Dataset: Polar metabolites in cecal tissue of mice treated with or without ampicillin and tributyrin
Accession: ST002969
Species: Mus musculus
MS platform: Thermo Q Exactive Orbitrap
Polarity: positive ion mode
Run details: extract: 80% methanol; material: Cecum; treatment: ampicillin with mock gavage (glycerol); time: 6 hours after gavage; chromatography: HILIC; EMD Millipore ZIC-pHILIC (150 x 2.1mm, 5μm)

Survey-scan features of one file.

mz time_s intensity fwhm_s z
730.537 144 1.1e7 23 1
744.553 144 8.5e6 27 1
746.604 144 4.6e6 30 1
763.593 144 3.4e6 23 1
725.530 144 2.9e6 29 -
706.537 144 2.9e6 22 1
704.522 144 1.7e6 20 1
228.196 145 6.8e6 14 1
702.542 146 1.8e6 20 1
700.527 146 1.2e6 32 -
214.180 147 1.1e6 14 1
718.537 148 2.0e6 22 1
627.534 149 1.6e6 20 1
564.359 149 1.2e6 14 1
476.306 151 3.0e6 13 1
520.333 151 1.7e6 14 1
216.196 153 1.2e6 13 1
193.144 153 1.2e6 11 1
836.543 153 2.1e6 20 1
838.556 153 9.1e5 18 1
811.665 155 4.3e6 20 1
812.545 155 1.6e6 20 1
791.562 155 1.2e6 18 -
388.254 156 1.5e6 11 1
172.133 156 1.3e6 18 1
813.683 157 3.1e6 41 -
650.439 157 2.9e6 20 1
575.503 157 1.1e6 20 1
344.228 158 2.3e6 13 1
729.590 158 2.5e6 18 1
788.546 158 1.4e6 18 1
731.605 160 3.9e6 32 -
300.202 162 4.7e6 9 1
272.132 162 3.5e6 9 1
283.175 162 1.4e6 9 1
276.139 162 1.1e6 9 1
703.574 162 4.9e7 21 1
701.558 162 5.5e6 18 1
790.559 162 2.3e6 18 -
441.202 164 4.5e6 13 1
732.606 164 1.7e6 32 -
675.543 164 1.6e6 16 1
689.559 164 1.2e6 16 1
100.076 165 9.3e5 25 1
454.389 166 2.4e6 11 1
721.585 166 1.4e6 20 -
719.570 166 1.0e6 23 -
239.149 167 3.2e7 9 1
192.159 167 2.3e7 7 1
256.175 167 1.9e7 9 1
382.143 167 1.1e6 7 1
452.373 167 3.6e6 9 1
450.358 167 1.9e6 9 1
580.434 167 1.5e6 14 -
598.431 167 9.4e5 9 -
400.342 169 1.2e7 9 1
426.358 169 8.3e6 7 1
424.342 169 6.5e6 9 1
428.374 169 3.3e6 9 1
173.128 169 9.0e5 7 -
448.342 169 6.3e6 9 1
446.326 169 2.2e6 7 1
550.387 169 1.9e6 9 1
552.403 169 1.6e6 12 1
570.356 169 1.0e6 9 -
578.418 169 9.2e5 9 1
195.123 171 6.7e7 7 1
212.149 171 8.4e6 7 1
372.311 171 3.9e6 9 1
114.091 171 3.1e6 9 1
398.327 171 2.0e6 9 1
133.086 171 1.4e6 11 1
396.311 171 9.8e5 9 1
496.340 171 4.7e8 9 1
524.371 171 2.2e8 9 1
520.340 171 6.6e7 9 1
522.356 171 5.1e7 9 1
502.292 171 2.2e7 9 1
544.340 171 1.3e7 9 1
510.355 171 9.7e6 9 1
526.293 171 7.3e6 9 1
568.339 171 5.3e6 9 1
500.277 171 3.8e6 9 1
480.344 171 3.3e6 9 1
438.298 171 3.1e6 7 1
546.356 171 3.1e6 7 1
464.313 171 2.9e6 9 1
508.376 171 2.2e6 9 1
530.324 171 2.2e6 9 1
542.324 171 1.7e6 9 1
518.323 171 1.7e6 9 1
538.387 171 1.6e6 11 1
548.371 171 1.4e6 11 1
506.359 171 1.4e6 7 -
508.341 171 1.2e6 9 -
440.337 171 1.1e6 7 1
504.309 171 9.1e5 9 -
151.097 172 2.5e7 9 1
168.123 172 7.0e6 9 1
350.117 172 2.6e6 7 1
89.060 172 2.5e6 9 1
370.295 172 1.4e6 9 1
344.280 172 1.3e6 7 1
130.086 172 1.1e6 12 1
480.308 173 1.4e7 9 1
482.324 173 1.2e7 9 1
533.325 173 7.7e6 7 1
494.324 173 7.0e6 9 1
478.293 173 6.2e6 9 1
454.293 173 6.0e6 7 1
480.279 173 5.1e6 7 1
482.360 173 5.0e6 9 1
468.309 173 4.7e6 7 1
466.329 173 4.6e6 9 1
516.299 173 3.7e6 7 1
498.288 173 3.1e6 7 1
512.335 173 2.6e6 7 1
540.366 173 2.6e6 9 1
462.267 173 1.5e6 7 -
442.353 173 1.4e6 7 -
440.314 173 1.2e6 7 -
444.369 173 1.1e6 9 1
452.277 173 9.7e5 7 1
510.393 173 9.5e5 11 -
260.186 174 1.6e6 9 1
198.053 174 9.4e5 29 -
563.265 174 3.4e6 9 1
556.297 174 1.7e6 9 1
526.314 174 1.5e6 7 1
397.415 176 2.6e6 13 1
608.464 176 1.0e6 23 -
735.572 176 9.6e5 16 -
814.686 178 1.5e6 41 1
246.170 179 1.2e6 13 1
478.321 180 9.5e5 25 -
171.113 181 1.7e6 25 1
104.070 183 3.1e6 36 -
212.095 183 2.5e6 27 1
88.076 183 1.4e6 104 -
134.081 183 9.3e5 31 -
123.055 198 2.2e7 73 1
167.093 209 1.8e6 69 1
271.060 216 1.7e6 24 1
625.519 246 9.4e5 35 1
627.534 247 3.3e6 37 1
272.131 249 1.1e6 24 1
255.065 254 2.6e6 24 1
599.503 255 1.2e6 38 1
603.534 260 1.1e6 42 1
836.542 264 2.6e6 40 1
575.503 264 1.5e6 37 1
838.555 267 9.6e5 38 -
813.546 267 9.4e5 35 -
812.543 271 1.8e6 36 -
86.096 282 1.2e6 247 -
426.358 284 9.3e5 20 1
424.342 285 1.1e6 13 1
568.340 286 1.5e6 14 1
546.356 286 1.1e6 13 1
598.431 286 1.1e6 14 1
400.342 287 2.8e6 13 1
104.107 287 1.3e6 148 1
524.371 288 7.3e7 14 1
544.340 288 4.5e6 11 1
123.055 289 3.2e7 9 1
372.311 289 2.3e6 9 1
236.095 289 1.7e6 7 1
244.191 289 1.4e6 9 1
496.340 289 2.4e8 9 1
520.340 289 3.0e7 11 1
522.356 289 2.0e7 13 1
510.355 289 4.9e6 11 1
480.344 289 1.4e6 11 1
518.322 289 9.5e5 11 1
508.376 289 9.3e5 9 1
350.117 291 4.6e6 9 1
69.045 291 3.9e6 7 -
218.085 291 1.8e6 9 1
502.292 291 2.1e7 9 1
480.308 291 1.4e7 9 1
482.324 291 1.0e7 9 1
526.293 291 7.3e6 7 1
478.293 291 6.1e6 9 1
466.329 291 4.0e6 9 1
500.277 291 3.8e6 9 1
494.324 291 3.8e6 9 1
468.309 291 3.6e6 9 1
438.298 291 3.3e6 7 1
464.314 291 2.8e6 9 1
482.360 291 2.7e6 11 1
530.324 291 1.9e6 9 1
528.310 291 1.1e6 9 1
442.353 291 1.0e6 7 1
440.337 291 9.1e5 7 1
533.325 293 8.2e6 13 1
454.293 293 6.9e6 9 1
480.278 293 5.2e6 11 1
498.288 293 3.3e6 11 1
516.299 293 3.2e6 13 1
512.335 293 1.8e6 9 1
540.366 293 1.7e6 9 1
440.314 293 1.3e6 9 1
452.277 293 1.2e6 9 1
478.321 293 9.5e5 14 -
298.097 294 6.4e6 9 1
153.066 294 4.8e6 13 1
241.204 294 2.8e6 14 2
118.086 294 2.6e6 11 1
563.265 295 4.0e6 20 1
788.543 295 2.1e6 14 1
250.129 296 1.1e6 11 1
790.558 296 4.9e6 16 1
134.081 305 1.8e6 15 1
150.113 316 4.1e6 22 1
351.017 331 1.7e6 11 1
350.117 333 3.7e6 22 1
192.069 347 4.4e6 20 1
196.076 347 1.2e6 20 1
533.326 348 9.4e6 20 1
516.299 348 4.3e6 20 1
480.278 348 3.9e6 24 1
498.288 348 2.6e6 20 1
462.267 348 2.2e6 20 1
335.022 349 1.2e6 13 1
218.085 356 1.3e6 35 1
113.034 358 1.3e6 13 1
122.027 360 1.9e6 26 1
241.204 367 3.9e6 17 2
260.186 367 1.6e6 17 1
150.113 369 5.8e7 9 1
151.116 369 3.8e6 9 1
797.468 379 1.0e6 32 1
239.139 388 1.2e6 141 -
246.170 401 7.0e6 17 1
151.061 405 1.8e6 15 1
283.104 405 1.1e6 17 1
160.133 413 1.5e6 21 1
556.298 413 1.3e6 55 1
170.118 415 1.4e6 27 -
115.086 417 1.5e6 15 1
312.130 424 1.1e6 19 -
148.043 426 9.5e5 21 1
86.060 426 9.1e5 49 1
136.062 432 1.4e7 19 1
268.104 434 1.1e8 19 1
269.101 434 1.5e6 19 -
479.192 434 1.8e6 19 1
232.154 437 1.3e7 21 1
489.213 438 9.1e6 15 1
88.076 439 2.7e6 87 -
210.134 439 1.6e6 19 1
139.050 445 3.6e6 21 1
121.040 445 1.1e6 17 -
114.066 447 1.6e8 17 1
227.125 447 1.0e7 13 1
115.063 447 1.8e6 17 1
335.175 452 1.0e7 13 1
519.113 460 5.8e6 15 1
222.116 462 8.5e7 15 1
443.224 462 3.6e7 15 1
664.333 462 1.0e7 13 1
686.314 464 2.2e6 19 1
153.139 465 1.4e6 19 1
325.179 465 1.2e6 22 1
166.072 473 1.8e6 13 1
158.118 475 5.7e6 17 1
130.159 477 2.3e6 25 1
121.072 480 1.7e6 21 1
61.040 486 3.9e7 23 1
218.139 488 2.4e7 15 1
127.123 490 1.1e6 17 1
229.155 496 4.2e6 21 1
166.123 498 3.3e6 17 1
137.046 502 1.2e8 17 1
175.002 502 2.8e6 19 1
240.109 502 2.0e6 21 1
273.084 502 1.9e6 13 1
138.043 502 1.8e6 15 1
159.028 504 3.2e6 21 1
104.070 511 9.7e6 59 -
171.113 511 3.4e6 86 -
298.115 511 1.5e6 15 1
503.119 511 6.0e6 15 1
144.102 513 1.3e7 17 1
194.085 513 1.6e6 53 -
76.076 515 3.8e6 19 1
239.139 521 1.0e6 52 1
140.071 523 1.3e6 17 1
461.108 527 1.2e6 17 1
112.050 528 9.2e6 15 1
228.098 528 1.8e6 15 1
455.189 529 9.1e5 13 1
184.064 534 3.5e6 17 1
167.093 534 9.1e5 233 -
127.073 536 2.5e6 15 1
190.107 536 1.6e6 63 1
241.155 536 1.4e6 108 -
134.027 538 3.0e6 17 1
262.165 538 2.5e6 21 1
166.086 546 6.9e7 15 1
120.081 546 1.3e7 15 1
129.105 546 2.2e6 15 -
176.114 547 1.4e7 15 -
175.110 547 1.3e6 15 -
72.983 551 2.3e6 13 -
204.123 553 6.2e8 19 1
59.073 553 2.2e6 17 -
235.165 555 6.1e6 13 1
58.065 555 5.1e6 17 -
85.028 555 5.1e6 17 -
321.202 555 4.2e6 13 1
72.984 555 2.3e6 8 -
263.197 555 1.6e6 10 -
133.105 555 1.3e6 6 -
118.086 557 4.2e8 21 1
119.083 557 1.5e6 21 -
152.107 557 1.4e6 15 -
146.118 559 1.7e8 13 1
87.044 559 7.0e6 13 1
220.118 565 1.8e7 15 1
72.983 565 1.1e6 8 -
132.102 566 1.9e8 15 1
86.096 566 4.5e7 15 1
139.119 566 1.8e7 15 -
130.086 566 1.9e6 26 1
92.110 568 4.2e6 15 -
90.091 568 2.4e6 22 -
90.055 568 9.0e5 186 -
493.281 572 3.8e6 26 1
613.283 572 2.8e6 19 1
122.096 574 2.5e7 13 1
144.618 576 2.0e6 17 -
194.085 576 1.6e6 85 -
190.107 576 1.5e6 97 -
86.060 576 1.1e6 24 -
137.046 578 4.6e7 17 1
269.088 578 1.8e7 17 1
102.128 578 1.0e6 28 -
537.169 578 3.4e6 15 1
559.151 582 1.6e6 17 1
152.057 583 1.0e6 17 1
248.149 585 6.4e6 19 1
307.044 585 1.3e6 21 -
176.128 589 1.3e6 21 1
132.102 591 1.8e8 19 1
86.096 591 5.7e7 19 1
139.119 591 2.2e7 17 1
138.055 591 1.1e7 28 -
92.110 591 6.3e6 17 -
69.070 591 1.1e6 13 -
222.097 598 1.4e6 38 1
204.087 602 2.1e6 51 1
162.076 604 2.1e7 15 1
116.070 604 2.0e6 17 1
130.050 604 1.4e6 15 1
141.066 604 1.3e6 21 1
224.113 606 2.3e6 19 1
446.196 606 1.1e6 34 1
173.128 608 9.5e6 21 1
88.076 610 2.1e6 102 -
162.112 610 1.4e6 17 1
113.107 610 1.1e6 17 -
114.055 612 1.6e6 15 1
132.066 612 1.4e6 13 1
236.149 612 9.6e5 17 1
88.112 616 2.4e6 15 1
129.139 616 9.2e5 21 -
112.050 617 9.5e6 19 1
244.093 617 8.6e6 19 1
487.179 618 8.3e6 13 1
100.112 621 1.3e6 72 -
178.134 623 7.1e6 15 1
294.155 623 3.1e6 32 -
108.081 625 5.9e6 11 1
189.123 627 5.9e6 17 -
104.070 631 2.0e7 55 1
104.053 631 1.1e7 17 1
201.052 631 3.7e6 19 1
56.050 631 9.8e5 13 -
150.058 632 1.1e8 17 1
205.097 632 1.9e7 15 1
156.072 632 1.9e7 17 -
133.032 632 1.4e7 17 1
188.071 632 6.4e6 15 1
282.120 632 4.4e6 17 1
138.049 632 2.1e6 17 -
109.063 632 1.7e6 17 -
166.072 632 1.6e6 17 1
213.098 632 1.3e6 97 1
102.055 632 1.2e6 19 1
212.095 636 1.6e7 101 -
224.113 636 9.5e5 15 1
148.133 638 2.0e6 13 1
115.123 642 1.3e6 23 -
198.124 644 1.0e7 17 1
130.086 646 1.6e7 15 1
148.097 648 2.7e6 17 1
74.096 650 8.3e6 13 1
86.060 650 1.3e6 67 -
59.061 654 1.2e6 59 1
